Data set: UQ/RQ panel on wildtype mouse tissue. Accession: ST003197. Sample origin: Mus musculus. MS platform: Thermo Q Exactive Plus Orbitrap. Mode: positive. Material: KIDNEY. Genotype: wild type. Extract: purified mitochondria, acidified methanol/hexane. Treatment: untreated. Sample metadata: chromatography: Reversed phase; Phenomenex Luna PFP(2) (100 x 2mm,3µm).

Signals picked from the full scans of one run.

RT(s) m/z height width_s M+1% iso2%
429 937.701 6.1e4 21 71 52
429 686.396 5.5e4 54 - -
429 604.614 4.3e4 41 - -
429 836.584 3.5e4 6 - -
429 642.497 3.4e4 9 - -
430 820.611 3.6e4 38 56 -
432 843.689 8.7e4 7 51 23
432 911.686 5.6e4 14 60 52
434 608.617 4.1e4 22 - -
440 773.568 3.9e4 30 63 -
440 614.484 3.7e4 9 - -
440 611.582 7.0e4 32 - -
440 952.848 3.6e4 9 69 -
441 790.554 3.7e4 13 - -
444 667.622 5.7e4 9 - -
444 919.762 4.6e4 6 - -
445 914.824 6.8e4 10 64 -
445 879.623 4.7e4 5 - -
445 624.598 3.8e4 32 - -
445 951.700 3.3e4 8 - -
446 909.728 1.0e5 7 64 36
446 883.714 7.5e4 9 58 34
446 935.728 3.4e4 12 65 -
447 863.790 9.1e4 10 - -
447 773.443 5.9e4 38 38 -
447 817.451 4.4e4 26 - -
447 604.606 4.2e4 15 - -
448 667.635 5.7e4 4 - -
448 611.578 5.9e4 10 - -
448 642.506 3.3e4 4 - -
449 867.744 1.0e5 10 67 -
449 864.794 3.6e4 12 - -
450 636.596 5.2e4 44 58 -
450 804.567 3.6e4 19 - -
451 639.611 1.3e5 31 - -
451 654.607 6.7e4 43 - -
451 841.725 3.9e4 9 63 -
452 664.625 8.6e4 30 45 -
452 836.770 5.3e4 9 68 -
453 694.634 1.2e5 30 49 -
454 683.640 3.5e4 30 - -
456 670.627 6.3e4 31 - -
456 640.611 4.7e4 10 - -
457 880.608 4.1e4 15 - -
457 682.634 8.1e4 33 - -
457 652.631 4.3e4 29 39 -
457 833.578 3.3e4 4 - -
458 648.631 5.7e4 44 - -
460 817.474 3.7e4 18 - -
461 949.768 8.0e4 9 70 -
461 965.728 5.8e4 17 - -
461 686.400 4.7e4 6 - -
461 614.485 3.5e4 14 - -
461 967.732 3.3e4 16 - -
463 604.521 4.0e4 18 - -
463 604.606 3.2e4 2 - -
464 966.733 4.3e4 18 - -
466 635.463 3.7e4 177 - -
466 786.604 3.5e4 6 - -
468 879.635 1.1e5 22 - -
469 939.714 4.7e4 22 69 -
469 879.812 3.8e4 18 - -
469 604.614 4.1e4 20 - -
471 880.636 8.1e4 22 - -
471 786.627 3.8e4 3 - -
472 872.721 1.2e5 14 - -
472 941.714 3.2e4 25 - -
474 667.644 9.1e4 33 - -
474 686.395 5.8e4 40 46 -
474 873.724 4.6e4 12 - -
474 817.450 4.1e4 14 - -
474 913.702 4.2e4 16 50 48
480 773.557 3.6e4 7 - -
481 921.723 3.5e4 19 - -
481 804.565 3.6e4 9 - -
482 824.778 3.3e4 8 - -
484 786.503 5.3e4 15 - -
484 786.609 4.9e4 48 - -
484 878.821 3.8e4 8 - -
485 786.479 6.0e4 1 - -
485 746.576 3.2e4 31 - -
486 896.728 3.4e4 3 - -
486 604.606 3.6e4 2 - -
487 819.601 3.3e4 35 - -
487 615.583 6.9e4 22 - -
487 817.450 4.3e4 21 - -
489 835.598 7.3e4 117 - -
489 921.758 4.5e4 6 - -
489 879.601 3.5e4 18 - -
490 610.626 7.2e4 10 - -
490 773.564 3.6e4 68 72 -
490 912.747 3.3e4 14 - -
491 916.839 6.5e4 12 57 -
491 610.614 6.7e4 1 - -
492 890.818 8.4e4 14 - -
492 615.583 7.4e4 3 - -
492 610.628 7.3e4 7 - -
492 895.759 6.6e4 9 71 -
492 614.488 3.3e4 19 - -
492 615.575 7.4e4 2 - -
493 896.772 4.4e4 2 - -
494 891.825 5.2e4 14 - -
494 911.744 5.2e4 14 - -
494 921.744 4.3e4 1 - -
495 615.574 7.3e4 2 - -
495 820.614 3.7e4 45 - -
495 730.561 3.3e4 12 - -
495 898.755 3.3e4 8 44 -
495 614.489 3.2e4 2 - -
496 804.565 4.1e4 15 - -
496 746.580 3.2e4 7 - -
497 897.732 5.8e4 20 - -
498 864.802 5.0e4 10 - -
498 869.751 4.0e4 9 69 -
499 895.738 5.1e4 1 65 -
500 610.614 6.3e4 1 - -
501 896.727 3.7e4 12 - -
501 610.628 6.3e4 3 - -
502 817.474 3.4e4 2 - -
503 895.727 5.0e4 4 - -
503 615.580 8.6e4 10 - -
503 817.450 4.5e4 11 - -
506 615.574 7.5e4 3 - -
508 879.600 3.8e4 7 - -
509 809.604 3.7e4 122 - -
509 615.583 7.4e4 22 - -
509 610.628 7.0e4 9 - -
509 804.565 4.5e4 17 - -
509 611.616 3.5e4 49 - -
509 737.551 3.3e4 90 - -
511 601.451 3.2e4 14 - -
511 626.666 3.5e4 13 - -
511 746.574 3.3e4 3 - -
513 610.614 6.4e4 1 - -
513 746.579 3.4e4 22 - -
513 930.853 1.3e5 13 70 -
513 951.788 9.3e4 13 - -
513 896.717 3.5e4 2 - -
513 730.562 3.2e4 11 - -
513 614.488 3.8e4 21 - -
514 817.475 3.8e4 3 48 -
514 920.697 3.2e4 70 - -
514 952.790 6.2e4 12 - -
514 820.613 3.8e4 35 - -
514 936.815 6.7e4 13 - -
514 932.865 5.4e4 16 - -
514 686.394 5.0e4 16 - -
514 753.516 3.4e4 76 - -
515 737.551 3.7e4 69 - -
515 631.622 3.6e4 7 - -
515 686.537 3.3e4 14 - -
515 935.809 9.4e4 14 - -
515 730.424 4.1e4 28 - -
515 604.614 3.4e4 49 31 -
516 642.513 3.9e4 91 - -
516 879.602 3.3e4 7 - -
516 933.871 3.2e4 15 - -
518 610.613 6.7e4 2 - -
518 919.717 3.2e4 26 - -
520 927.770 7.4e4 13 - -
520 817.450 4.1e4 9 - -
520 967.759 4.1e4 12 - -
521 631.638 4.4e4 18 - -
522 911.808 6.0e4 12 - -
523 906.852 7.2e4 20 - -
524 746.586 3.3e4 2 - -
528 804.566 4.1e4 12 - -
528 817.476 3.7e4 2 - -
528 767.533 3.8e4 79 - -
528 900.752 1.1e5 18 - -
529 817.452 3.5e4 2 - -
530 941.730 3.3e4 17 - -
530 901.754 4.6e4 20 - -
531 610.629 6.3e4 1 - -
531 804.572 3.8e4 3 - -
532 817.450 3.3e4 2 - -
533 817.474 3.3e4 5 - -
534 610.613 6.6e4 2 - -
534 615.583 6.8e4 3 - -
534 817.450 3.6e4 3 - -
536 610.614 6.3e4 2 - -
536 615.575 7.4e4 3 - -
538 730.424 4.3e4 27 - -
538 817.450 3.5e4 1 - -
539 786.608 3.4e4 5 - -
540 812.520 5.5e4 23 - -
541 817.451 4.3e4 4 - -
541 638.616 3.5e4 5 - -
541 746.586 3.4e4 2 - -
541 812.497 6.1e4 2 - -
542 893.702 4.0e4 68 - -
542 613.617 4.8e4 31 - -
542 920.700 3.4e4 48 - -
543 631.638 4.4e4 11 - -
543 746.580 3.4e4 21 - -
543 786.607 3.4e4 3 - -
545 812.523 6.1e4 4 - -
545 686.403 4.3e4 2 - -
545 820.615 3.7e4 29 48 -
546 666.636 3.4e4 1 - -
547 686.396 4.6e4 11 - -
547 794.631 3.2e4 52 - -
548 604.524 3.4e4 39 - -
548 610.614 7.1e4 26 - -
548 818.610 3.4e4 172 - -
549 762.601 3.3e4 10 - -
550 812.498 6.9e4 4 - -
551 817.452 3.5e4 2 - -
551 640.591 6.8e4 50 51 10
554 638.615 7.8e4 8 - -
555 669.624 7.2e4 25 - -
555 817.451 4.2e4 2 - -
556 817.474 3.4e4 2 - -
556 879.618 5.0e4 25 - -
557 666.637 7.5e4 13 - -
558 804.563 4.6e4 39 - -
558 667.641 3.3e4 14 - -
559 635.463 4.1e4 76 - -
559 730.424 3.8e4 12 - -
559 896.722 3.7e4 35 - -
559 614.488 3.6e4 49 - -
560 880.623 3.4e4 3 - -
563 631.637 5.1e4 18 - -
563 686.401 4.8e4 3 - -
565 835.601 6.3e4 1 - -
565 746.580 3.4e4 18 - -
565 817.451 3.7e4 5 - -
566 610.615 7.2e4 3 - -
566 879.610 3.4e4 7 - -
569 631.638 3.9e4 5 - -
569 610.630 6.9e4 4 - -
569 746.582 3.3e4 6 - -
570 817.451 3.6e4 2 - -
570 900.751 3.3e4 6 66 -
571 817.475 3.2e4 6 - -
571 686.398 4.4e4 7 - -
572 879.607 3.3e4 3 - -
573 610.631 7.0e4 2 - -
573 638.616 3.9e4 13 - -
573 879.619 3.6e4 5 - -
574 610.615 7.5e4 6 - -
574 631.638 4.0e4 3 - -
575 921.728 4.4e4 87 - -
575 817.450 3.4e4 3 - -
576 631.622 3.5e4 2 - -
576 878.823 3.4e4 16 - -
576 879.606 3.3e4 2 - -
577 809.616 3.6e4 22 - -
577 895.719 6.2e4 50 - -
577 773.444 4.7e4 4 - -
577 686.395 4.0e4 7 - -
578 611.618 3.2e4 21 - -
578 879.617 3.4e4 5 - -
579 642.512 3.5e4 42 49 -
580 610.615 6.9e4 2 - -
580 906.854 3.5e4 13 53 -
580 631.638 3.9e4 2 - -
580 817.451 3.8e4 2 - -
580 610.630 7.3e4 2 - -
580 762.602 3.3e4 1 - -
581 604.349 5.8e4 1 - -
581 694.420 4.2e4 2 - -
581 704.517 3.3e4 35 - -
582 648.372 6.0e4 1 - -
582 692.399 5.3e4 1 - -
582 683.428 3.8e4 1 54 -
582 625.307 3.3e4 1 - -
582 645.472 5.4e4 2 65 -
582 794.497 5.4e4 1 - -
582 689.502 4.8e4 1 59 -
582 842.592 3.5e4 1 - -
582 657.366 9.8e4 2 33 -
582 701.394 7.1e4 1 - -
582 872.537 7.1e4 1 - -
582 667.483 4.7e4 2 71 -
582 629.312 4.7e4 1 - -
582 650.397 4.7e4 2 - -
582 907.426 3.3e4 1 - -
582 601.442 4.6e4 3 53 -
582 623.957 3.7e4 2 - -
582 844.526 9.4e4 1 - -
582 781.580 5.8e4 1 - -
582 716.553 5.4e4 14 - -
582 985.633 5.0e4 1 - -
582 862.632 4.0e4 5 - -
582 889.434 8.9e4 2 - -
582 831.583 7.4e4 1 - -
582 922.723 6.2e4 3 60 -
582 795.471 5.7e4 1 - -
582 711.512 4.9e4 2 - -
582 925.774 4.5e4 1 - -
582 913.738 4.2e4 1 - -
582 842.610 4.2e4 1 - -
582 898.455 3.8e4 1 - -
582 669.418 3.2e4 2 - -
582 764.233 9.7e4 4 - -
582 714.508 8.8e4 5 - -
582 928.466 8.1e4 1 - -
582 976.763 7.5e4 1 - -
582 824.602 7.2e4 4 - -
582 801.490 6.0e4 1 - -
582 951.520 4.4e4 1 - -
582 948.741 4.3e4 1 - -
582 921.378 4.1e4 1 - -
582 730.426 3.8e4 4 - -
583 981.369 9.8e4 3 - -
583 775.546 9.4e4 1 - -
583 764.293 8.8e4 2 - -
583 798.005 7.7e4 3 - -
583 827.024 7.3e4 1 - -
583 886.733 6.3e4 3 54 -
583 861.958 5.1e4 1 - -
583 896.509 4.2e4 1 - -
583 922.404 3.5e4 1 - -
583 822.607 1.2e5 5 - -
583 924.745 1.2e5 3 46 -
583 899.737 1.1e5 3 - -
583 755.574 1.0e5 3 - -
583 799.550 7.5e4 4 - -
583 979.372 7.2e4 1 - -
583 948.505 5.9e4 2 - -
583 907.445 5.9e4 1 - -
583 813.029 3.7e4 1 - -
583 974.754 3.6e4 1 - -
583 962.346 3.5e4 1 - -
583 887.473 1.0e5 1 - -
583 916.423 8.8e4 1 - -
583 779.428 5.5e4 3 - -
583 686.397 3.6e4 1 - -
583 860.609 3.6e4 3 - -
583 839.430 9.2e4 2 - -
583 842.958 8.5e4 1 - -
583 838.469 7.7e4 1 - -
583 820.924 7.3e4 1 - -
583 941.438 7.1e4 1 - -
583 809.001 6.2e4 3 - -
583 605.864 6.0e4 1 - -
583 909.934 5.8e4 2 - -
583 933.949 5.3e4 1 - -
583 840.592 4.7e4 1 - -
583 715.511 3.9e4 3 - -
583 688.516 3.6e4 2 - -
583 730.569 1.2e5 4 - -
583 814.008 1.2e5 2 - -
583 874.726 1.1e5 10 48 -
583 798.583 1.0e5 1 - -
583 851.938 8.1e4 1 - -
583 831.449 7.0e4 2 - -
583 952.754 7.0e4 1 - -
583 951.759 5.5e4 3 - -
583 718.562 5.5e4 1 - -
583 916.947 5.3e4 1 - -
583 914.950 4.6e4 1 - -
583 945.947 4.6e4 1 - -
583 977.778 4.1e4 2 - -
583 631.771 3.3e4 1 - -
583 838.621 1.2e5 1 - -
583 606.365 7.8e4 3 - -
583 988.379 6.4e4 1 - -
583 799.021 6.1e4 3 - -
583 877.989 5.9e4 1 - -
583 789.019 5.2e4 3 - -
583 619.308 4.8e4 3 - -
583 833.942 1.2e5 3 - -
583 829.449 1.2e5 2 - -
583 853.954 1.1e5 3 - -
583 805.025 1.1e5 1 - -
583 979.367 8.7e4 2 - -
583 930.941 7.6e4 3 83 -
583 892.985 6.6e4 1 - -
583 875.987 6.4e4 2 - -
583 912.946 6.3e4 2 - -
583 632.632 3.8e4 2 - -
583 856.445 7.9e4 2 - -
583 863.967 7.0e4 1 - -
583 822.956 7.0e4 1 - -
583 934.430 6.9e4 1 63 -
583 779.014 6.0e4 3 - -
583 936.932 5.5e4 1 - -
583 824.956 5.0e4 1 - -
583 783.009 4.9e4 1 - -
583 966.393 4.8e4 1 - -
583 924.942 4.7e4 1 - -
583 788.009 3.5e4 2 - -
584 995.380 1.1e5 2 - -
584 937.521 1.1e5 2 - -
584 778.012 7.3e4 3 - -
584 848.974 7.3e4 1 - -
584 978.355 6.6e4 1 - -
584 912.741 6.5e4 3 - -
584 961.369 6.0e4 1 - -
584 921.946 6.0e4 2 - -
584 904.945 5.7e4 2 - -
584 790.030 5.2e4 1 - -
584 975.400 4.7e4 1 - -
584 776.015 4.5e4 2 - -
584 830.451 1.0e5 2 - -
584 941.449 1.0e5 1 - -
584 606.370 9.4e4 2 63 -
584 838.484 9.1e4 2 - -
